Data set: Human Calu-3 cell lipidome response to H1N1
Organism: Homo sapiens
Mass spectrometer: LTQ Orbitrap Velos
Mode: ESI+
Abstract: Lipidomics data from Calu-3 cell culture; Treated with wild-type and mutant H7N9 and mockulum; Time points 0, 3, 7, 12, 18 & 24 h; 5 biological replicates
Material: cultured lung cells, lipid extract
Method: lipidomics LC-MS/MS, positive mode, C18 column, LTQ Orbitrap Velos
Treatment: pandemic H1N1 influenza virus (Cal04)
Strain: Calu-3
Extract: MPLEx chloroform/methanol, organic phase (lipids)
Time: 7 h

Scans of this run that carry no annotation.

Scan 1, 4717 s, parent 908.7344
183.963;48
635.658;10
796.891;10
848.680;58
849.735;100
850.941;14
876.705;13
879.444;11
890.541;13
891.620;17

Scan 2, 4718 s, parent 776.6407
184.042;100
185.165;4
385.436;4
392.316;4
416.348;3
591.479;6
631.719;3
758.567;15
759.515;5
760.570;3

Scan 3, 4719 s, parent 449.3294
141.057;10
290.271;10
291.136;20
309.257;10
389.151;32
390.347;16
391.167;59
406.207;13
431.309;100
432.327;17

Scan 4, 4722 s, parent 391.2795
71.046;8
113.047;26
148.976;83
166.925;16
261.064;19
279.057;100
333.235;3
373.312;5
374.245;3

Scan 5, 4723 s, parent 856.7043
184.005;100
592.510;3
838.089;3

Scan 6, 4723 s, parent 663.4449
383.136;10
439.197;47
495.259;100
551.320;15

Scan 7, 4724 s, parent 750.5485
184.071;100
185.074;19
186.075;6
387.284;4
398.989;7
399.991;6
400.992;12

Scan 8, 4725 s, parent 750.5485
184.008;100
185.088;22
364.242;62
387.289;21
390.241;57
690.293;30
691.940;66
692.893;23
731.859;17
732.656;51

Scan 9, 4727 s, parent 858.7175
184.004;100
185.052;5
186.014;3
510.298;3
594.701;2
602.229;3
675.795;5
799.496;2
840.606;4
841.603;11

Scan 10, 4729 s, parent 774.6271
183.943;100
518.346;4
591.500;2
651.594;3
698.645;2
714.470;8
731.664;15
739.675;4
756.413;11
757.703;6

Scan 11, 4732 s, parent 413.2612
255.206;13
269.295;9
287.241;9
301.096;100
353.182;21
355.307;13
371.024;14
377.282;10
395.197;61
396.242;22

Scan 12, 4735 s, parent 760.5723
184.006;100
281.044;3
431.149;3
504.271;4
505.136;5
547.383;7
619.596;3
703.058;4
742.730;11
743.715;7

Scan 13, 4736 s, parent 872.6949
183.958;100
492.476;16
575.470;6
599.590;8
731.910;6
812.696;6
813.660;29
814.946;6
854.594;14
855.498;28

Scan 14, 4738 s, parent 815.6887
184.019;100
559.390;22
592.427;12
675.826;10
755.619;22
756.567;17
779.470;15
797.202;22
797.824;88
798.870;15

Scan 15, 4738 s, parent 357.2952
115.037;100
207.968;9
224.977;13
273.972;8
287.003;22
296.913;9
314.921;10
315.169;8
332.932;14
339.228;9

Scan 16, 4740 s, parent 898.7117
184.045;72
492.337;9
520.517;16
599.601;19
601.809;31
603.714;8
838.803;11
863.833;9
880.419;53
881.709;100

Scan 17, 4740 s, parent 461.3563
95.085;7
109.100;7
137.998;14
149.021;40
161.998;6
179.024;15
222.973;100
223.975;34
224.975;24
459.186;11

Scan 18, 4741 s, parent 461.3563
289.113;33
401.166;71
402.182;16
403.273;78
418.298;13
419.138;17
443.307;100
444.226;35
452.249;16
452.920;15

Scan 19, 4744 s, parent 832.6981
183.975;100
184.966;13
186.011;4
355.073;5
634.406;3
754.619;4
773.458;5
788.820;3
814.852;6
815.733;4

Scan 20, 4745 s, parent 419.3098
85.108;11
127.076;38
148.940;10
275.098;100
293.106;26
359.096;9
361.163;7
401.208;27
402.148;13
410.343;3

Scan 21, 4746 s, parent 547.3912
192.970;4
305.093;100
311.293;3
323.088;23
417.248;6
435.224;65
487.036;9
489.181;9
529.540;22
530.416;40

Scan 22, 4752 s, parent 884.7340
183.986;100
185.069;3
504.392;4
799.604;4
838.574;4
849.783;4
854.066;5
861.812;3
866.630;11
867.648;9

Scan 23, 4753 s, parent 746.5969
183.996;100
482.368;2
547.333;12
605.616;25
686.599;3
688.101;2
703.526;3
728.064;3
728.841;4
729.554;7

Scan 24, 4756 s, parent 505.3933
379.283;7
405.304;7
445.001;26
446.078;13
447.336;27
448.381;9
461.138;9
487.466;100
488.320;42
497.045;25

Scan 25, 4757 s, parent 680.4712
595.304;13
620.277;31
622.180;31
623.381;14
624.385;49
644.208;16
651.193;14
661.834;15
662.548;100
663.475;90

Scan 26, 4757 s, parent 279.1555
95.084;28
109.100;26
135.114;18
149.021;100
201.044;19
205.971;22
207.970;22
218.906;24
219.037;49
261.216;23

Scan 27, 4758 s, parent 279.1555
95.093;18
149.058;31
167.111;33
205.104;100
219.117;48
221.123;24
237.206;16
251.227;13
261.233;63
262.210;20

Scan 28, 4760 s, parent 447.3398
99.116;14
141.053;61
149.021;3
289.048;100
307.130;34
387.224;4
389.112;3
405.026;2
429.200;10
430.185;4

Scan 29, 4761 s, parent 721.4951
183.969;100
185.031;16
595.393;6
661.420;13
663.243;15
677.124;14
678.271;6
702.606;12
703.539;30
704.565;8

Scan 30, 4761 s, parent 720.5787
183.962;100
184.895;3
537.649;3
579.553;3
659.095;3
660.392;7
661.122;3
662.301;3
702.458;15
703.547;7

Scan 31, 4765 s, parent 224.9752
71.095;5
147.028;5
155.104;6
161.137;8
168.201;8
178.096;8
179.158;20
183.053;21
184.043;5
207.180;100

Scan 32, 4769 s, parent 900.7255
184.010;98
575.574;13
601.576;49
603.620;39
840.770;31
841.765;100
865.783;17
881.917;15
882.839;53
883.856;90

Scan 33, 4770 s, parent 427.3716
101.058;54
109.100;4
111.043;100
129.053;60
147.062;5
185.114;9
203.124;6
300.951;7
312.919;8
330.958;4

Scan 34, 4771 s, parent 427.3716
128.953;16
185.043;4
269.131;100
287.180;22
315.209;8
367.003;12
368.189;3
369.130;4
409.213;16
410.278;7

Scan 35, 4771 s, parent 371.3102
101.058;56
106.085;12
111.043;86
116.966;51
129.053;66
133.084;17
195.033;100
268.260;19
285.005;27
285.900;10

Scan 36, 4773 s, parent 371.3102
128.984;22
147.000;21
241.182;23
259.127;100
311.133;9
313.322;4
314.189;4
353.202;18
354.237;8
355.141;32

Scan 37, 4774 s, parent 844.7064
184.041;100
464.442;8
490.367;5
496.351;5
560.837;5
759.192;5
759.824;7
785.644;19
786.554;16
826.578;14

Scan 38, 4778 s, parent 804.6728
183.969;100
185.010;4
591.465;8
744.507;5
768.552;2
786.478;6
787.459;3

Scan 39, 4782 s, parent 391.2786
71.096;7
113.108;29
148.979;80
166.963;17
261.029;24
278.162;2
279.147;100
373.313;4

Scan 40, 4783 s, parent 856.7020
184.001;100
797.669;4
838.762;3

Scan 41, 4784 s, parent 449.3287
290.173;16
323.177;8
389.063;39
390.068;8
391.030;42
392.225;21
406.151;8
407.175;9
431.356;100
432.347;28

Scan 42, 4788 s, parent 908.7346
183.993;29
523.559;9
607.621;35
626.490;13
725.727;12
848.713;28
849.720;100
851.042;10
890.240;9
891.113;12

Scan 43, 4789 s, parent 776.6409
183.992;100
586.502;5
591.519;15
656.371;4
733.698;6
741.151;5
742.018;6
758.360;13
759.314;6
764.208;4

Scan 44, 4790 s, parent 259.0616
90.013;13
159.138;20
175.082;22
199.019;26
201.185;21
213.170;26
217.167;34
231.123;40
241.228;100
242.129;42

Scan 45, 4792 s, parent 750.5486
183.970;92
184.968;17
364.294;47
387.294;25
390.315;44
690.205;27
692.017;37
732.342;52
733.380;29
750.552;100

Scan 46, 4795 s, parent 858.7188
183.970;100
185.049;8
588.624;2
675.597;2
798.602;3
800.013;3
840.781;2
841.607;4

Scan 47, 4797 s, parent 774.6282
184.041;100
184.956;5
414.336;3
618.790;4
670.502;2
686.686;3
715.244;4
731.692;12
756.721;8
757.657;5

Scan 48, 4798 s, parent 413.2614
255.251;19
273.096;8
301.107;100
313.140;9
353.095;25
354.347;8
355.243;9
370.926;8
395.302;41
396.217;17

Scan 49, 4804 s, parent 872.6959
183.974;100
492.441;12
599.471;11
601.550;6
687.687;10
800.348;7
813.670;25
837.002;7
854.656;11
855.709;33

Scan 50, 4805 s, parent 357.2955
95.084;7
115.037;100
116.966;8
135.115;8
207.969;8
266.994;8
273.972;9
287.003;21
296.918;7
332.932;13

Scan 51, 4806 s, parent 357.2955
115.074;45
133.097;27
227.225;19
231.173;9
245.191;100
268.981;10
283.194;13
297.200;26
311.296;25
339.235;92

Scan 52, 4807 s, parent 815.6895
184.042;36
489.072;4
559.424;10
755.517;9
756.625;9
757.441;5
772.614;5
797.574;34
798.683;13
815.682;100

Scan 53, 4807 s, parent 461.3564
95.084;8
109.100;9
121.099;5
135.079;5
137.999;16
149.021;32
179.024;6
222.973;100
223.975;36
224.976;26

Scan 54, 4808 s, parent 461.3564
155.204;19
289.130;32
303.170;19
321.218;15
401.183;45
403.240;59
425.359;15
443.280;100
444.256;54
452.887;17

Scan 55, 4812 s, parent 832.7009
183.969;100
185.041;12
186.011;4
355.131;4
577.635;3
746.329;3
773.613;7
797.223;4
814.492;7
815.396;7

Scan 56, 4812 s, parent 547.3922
109.100;2
121.063;3
133.084;9
165.088;2
193.010;14
263.015;10
291.226;3
292.233;4
305.134;100
467.214;4

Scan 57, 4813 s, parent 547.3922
305.094;100
323.122;24
417.087;7
435.229;71
475.336;3
487.182;12
489.268;8
505.378;3
529.382;24
530.396;39

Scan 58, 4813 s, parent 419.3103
95.085;7
109.100;8
123.115;6
135.079;25
149.021;100
224.973;6
275.968;8
318.961;11
360.833;39
361.166;12

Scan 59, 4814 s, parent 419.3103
127.060;47
148.992;11
275.059;100
293.113;32
359.096;11
361.216;8
376.175;4
383.259;5
401.267;21
402.291;13

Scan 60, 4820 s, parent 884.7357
184.025;100
602.561;4
627.857;3
701.915;7
799.671;4
823.168;4
824.784;8
825.714;10
866.868;8
867.788;6

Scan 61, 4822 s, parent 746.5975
184.026;100
547.356;9
605.617;27
686.372;5
703.659;4
727.932;3
728.857;5
729.561;10

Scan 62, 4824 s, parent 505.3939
411.422;8
417.234;12
445.223;27
447.315;25
459.224;9
470.392;10
487.444;100
488.361;46
489.266;8
496.830;34

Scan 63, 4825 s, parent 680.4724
595.067;12
620.260;24
622.038;24
624.481;49
635.524;10
644.548;11
650.157;11
662.535;100
663.484;92
672.073;11

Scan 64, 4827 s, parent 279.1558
149.063;44
166.961;12
205.000;71
209.209;7
219.034;39
233.137;17
237.159;24
243.303;17
261.203;100
262.188;16

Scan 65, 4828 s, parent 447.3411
99.050;11
141.114;65
288.066;6
289.123;100
307.116;35
387.167;8
389.039;10
404.168;5
411.298;4
429.423;20

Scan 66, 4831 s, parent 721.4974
184.082;100
184.983;12
503.819;3
594.546;3
595.407;4
661.448;17
663.353;13
676.997;5
703.497;29
704.494;5

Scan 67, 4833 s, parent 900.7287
183.977;83
492.529;13
601.638;37
603.558;20
636.520;9
733.437;9
840.684;17
841.708;100
882.898;33
883.754;63

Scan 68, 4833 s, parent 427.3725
101.058;54
109.100;6
111.043;100
129.053;54
185.115;8
203.125;6
234.108;6
300.951;5
308.917;4
312.919;8

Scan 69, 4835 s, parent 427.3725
111.022;4
128.932;11
141.154;3
269.156;100
287.151;26
315.180;8
367.049;12
369.129;4
409.272;15
410.263;7

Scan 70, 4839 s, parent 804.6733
183.965;100
185.050;5
186.166;2
591.453;3
646.808;2
659.482;2
745.561;6
746.432;3
786.699;9
787.634;5

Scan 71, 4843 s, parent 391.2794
113.059;30
148.967;84
166.993;19
261.008;19
279.168;100
348.142;3
373.295;8
374.304;2

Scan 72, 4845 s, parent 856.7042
183.996;100
588.568;2
616.617;2
673.747;2
796.930;3
797.760;7
815.965;2
838.439;4

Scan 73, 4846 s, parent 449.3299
141.142;10
179.041;9
290.134;11
291.207;18
389.087;27
391.063;55
406.038;28
413.372;16
431.262;100
432.241;9

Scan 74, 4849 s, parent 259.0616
147.131;10
159.091;28
199.047;35
200.179;10
216.274;15
217.086;48
227.127;21
231.120;11
241.106;100
242.056;57

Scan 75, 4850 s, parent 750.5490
184.071;100
185.074;18
186.075;5
387.284;4
398.989;6
399.990;6
400.991;14

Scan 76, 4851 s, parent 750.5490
184.000;100
185.056;23
364.219;61
387.410;23
390.248;54
690.467;23
691.844;66
692.839;50
732.591;50
733.458;47

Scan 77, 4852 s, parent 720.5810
183.998;100
579.528;4
658.538;3
660.287;5
662.227;7
663.574;3
684.658;3
702.544;20
703.653;8
720.589;21

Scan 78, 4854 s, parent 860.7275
183.969;100
185.011;22
185.989;6
309.711;7
675.678;14
730.492;7
800.365;16
802.474;11
842.878;36
843.669;17

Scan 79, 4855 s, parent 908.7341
184.047;32
429.191;8
607.680;17
626.552;10
725.814;11
847.935;8
848.688;20
849.702;100
889.969;8
891.529;11

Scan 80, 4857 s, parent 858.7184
183.945;100
185.078;3
675.809;2
840.446;5
841.604;7

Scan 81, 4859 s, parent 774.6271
184.010;100
577.433;2
608.291;3
714.450;4
718.513;2
730.185;2
731.470;12
756.491;11
757.615;6

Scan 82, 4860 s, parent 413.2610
255.176;11
269.223;8
301.102;100
313.255;6
339.223;7
353.055;25
355.138;9
394.421;12
395.250;31
396.298;11

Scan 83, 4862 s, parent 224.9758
108.997;4
110.118;5
111.879;5
165.115;7
167.094;4
168.218;19
179.196;20
180.168;6
183.150;12
207.153;100

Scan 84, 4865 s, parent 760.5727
184.004;100
281.058;4
430.163;3
505.223;4
547.352;8
700.460;5
702.530;4
725.677;3
742.373;7
743.376;13

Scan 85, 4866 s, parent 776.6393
184.003;100
392.395;5
591.376;12
716.641;4
717.787;6
718.583;6
733.575;6
740.135;6
758.616;15
759.720;9

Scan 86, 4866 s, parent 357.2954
115.037;100
247.239;8
266.998;8
272.912;8
286.891;8
287.003;27
296.918;14
314.923;16
317.013;7
332.932;15

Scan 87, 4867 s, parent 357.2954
115.005;50
133.044;26
227.166;17
245.240;100
269.158;24
297.029;42
299.169;16
314.073;20
315.133;21
339.121;98

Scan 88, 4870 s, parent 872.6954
184.005;100
492.528;12
575.667;13
599.626;9
687.745;8
812.743;12
813.673;24
836.528;9
854.939;28
855.757;45

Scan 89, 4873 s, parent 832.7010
183.987;100
185.026;7
355.171;7
594.588;4
772.602;5
773.522;3
774.769;3
814.547;3
815.158;8
823.890;3

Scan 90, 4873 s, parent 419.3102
109.100;8
135.079;29
149.021;100
207.966;12
222.969;6
224.974;9
275.971;8
318.964;8
360.834;54
399.692;5

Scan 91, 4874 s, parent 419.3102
127.002;49
148.992;10
275.066;100
289.212;5
293.135;33
359.190;20
361.058;7
363.250;6
401.343;29
402.224;17

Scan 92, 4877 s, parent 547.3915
305.132;100
323.139;16
417.210;5
435.236;64
487.270;13
489.271;7
528.740;3
529.532;23
530.411;43
538.938;3

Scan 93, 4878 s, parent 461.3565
95.084;8
123.115;10
137.998;18
149.021;41
179.024;18
222.973;100
223.975;32
224.975;21
403.220;12
459.182;13

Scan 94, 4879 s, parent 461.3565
141.148;35
155.046;19
289.145;43
303.225;24
307.221;19
401.175;59
403.197;62
405.220;17
443.283;100
444.359;52

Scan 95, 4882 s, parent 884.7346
184.020;100
628.450;5
698.117;6
799.545;3
824.729;10
825.849;5
826.938;6
866.127;4
866.882;12
867.759;9

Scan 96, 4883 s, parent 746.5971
183.997;100
547.311;13
605.596;22
686.449;4
688.341;3
703.531;4
727.595;3
728.601;11
729.641;13

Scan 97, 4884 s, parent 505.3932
445.201;39
446.181;13
447.257;27
459.325;9
462.506;13
463.421;13
487.366;100
488.284;34
489.071;11
496.954;36

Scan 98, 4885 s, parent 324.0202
236.044;3
263.008;3
263.958;100
264.927;37
266.137;8
278.202;4
288.096;3
296.284;3
306.254;14
307.196;6

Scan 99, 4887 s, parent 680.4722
596.132;16
617.320;15
620.313;34
621.601;21
622.346;18
623.534;20
624.572;77
645.636;16
662.465;91
663.439;100

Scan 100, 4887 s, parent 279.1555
95.084;19
109.100;17
121.100;22
149.021;100
205.971;25
207.967;22
218.905;17
219.036;39
261.161;19
261.215;18

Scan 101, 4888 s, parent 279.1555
149.052;27
167.081;11
205.127;53
219.138;20
220.995;19
223.194;15
233.118;21
237.057;11
261.242;100
262.210;15

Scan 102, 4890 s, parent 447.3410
99.107;12
141.077;68
148.998;6
289.105;100
307.154;40
387.227;5
389.034;4
403.240;5
405.396;4
429.373;19

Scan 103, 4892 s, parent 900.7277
184.052;77
520.681;17
522.400;16
601.620;57
603.667;19
841.785;89
842.875;13
865.896;15
882.498;27
883.699;100

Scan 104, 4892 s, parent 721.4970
121.063;3
124.998;2
133.084;15
165.089;2
177.109;2
184.070;100
185.074;20
186.075;7
247.201;7
291.227;10

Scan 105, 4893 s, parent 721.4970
184.019;20
579.385;7
636.805;4
661.913;5
662.741;7
663.868;5
664.683;6
680.228;4
704.517;34
705.528;100

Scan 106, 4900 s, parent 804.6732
184.019;100
566.537;5
591.478;7
743.996;3
744.955;4
746.686;7
761.433;4
786.695;8
787.630;10
789.016;4

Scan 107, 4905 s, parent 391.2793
113.071;28
148.963;79
167.035;18
261.005;26
279.095;100
333.130;2
373.229;6
374.248;3

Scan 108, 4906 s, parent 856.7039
184.049;100
588.509;4
616.576;2
796.741;4
797.725;14
813.633;2
838.020;3
838.820;3
839.535;3

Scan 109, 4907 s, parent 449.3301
137.999;29
179.025;75
224.974;50
264.982;35
265.978;23
266.004;30
266.983;100
304.940;38
391.236;24
407.313;20

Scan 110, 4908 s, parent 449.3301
179.050;19
291.252;16
389.116;43
391.064;41
403.320;10
405.158;21
407.096;9
408.185;12
431.308;100
432.340;25

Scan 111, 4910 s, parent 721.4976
184.003;100
184.998;15
595.433;7
661.404;16
662.963;14
663.708;6
685.967;8
703.255;30
704.302;17
712.435;7

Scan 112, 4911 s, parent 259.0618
175.091;21
198.052;15
199.167;48
213.129;13
217.076;62
227.230;15
231.160;30
240.157;30
241.176;100
242.235;46

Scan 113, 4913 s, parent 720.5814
184.005;100
635.131;3
657.231;2
660.307;7
661.346;3
662.627;4
684.248;3
685.466;3
702.600;15
703.838;5

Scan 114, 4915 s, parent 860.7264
184.036;100
185.033;28
186.090;13
563.507;9
773.608;10
802.645;10
816.593;9
842.794;19
843.651;36
851.887;9

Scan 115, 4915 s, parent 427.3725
101.058;50
111.043;100
121.099;5
129.053;56
147.063;5
185.115;8
269.206;5
300.952;6
308.918;5
312.919;6

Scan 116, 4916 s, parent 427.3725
111.078;3
129.058;13
185.034;4
269.150;100
287.212;25
315.256;9
367.073;11
369.113;3
409.348;15
410.252;9

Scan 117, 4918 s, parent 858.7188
184.042;100
185.009;7
675.736;4
798.790;2
840.713;7
841.874;2

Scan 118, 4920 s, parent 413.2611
128.992;6
255.237;8
269.200;5
301.098;100
311.339;5
353.137;18
355.089;5
371.166;6
395.210;39
396.202;8
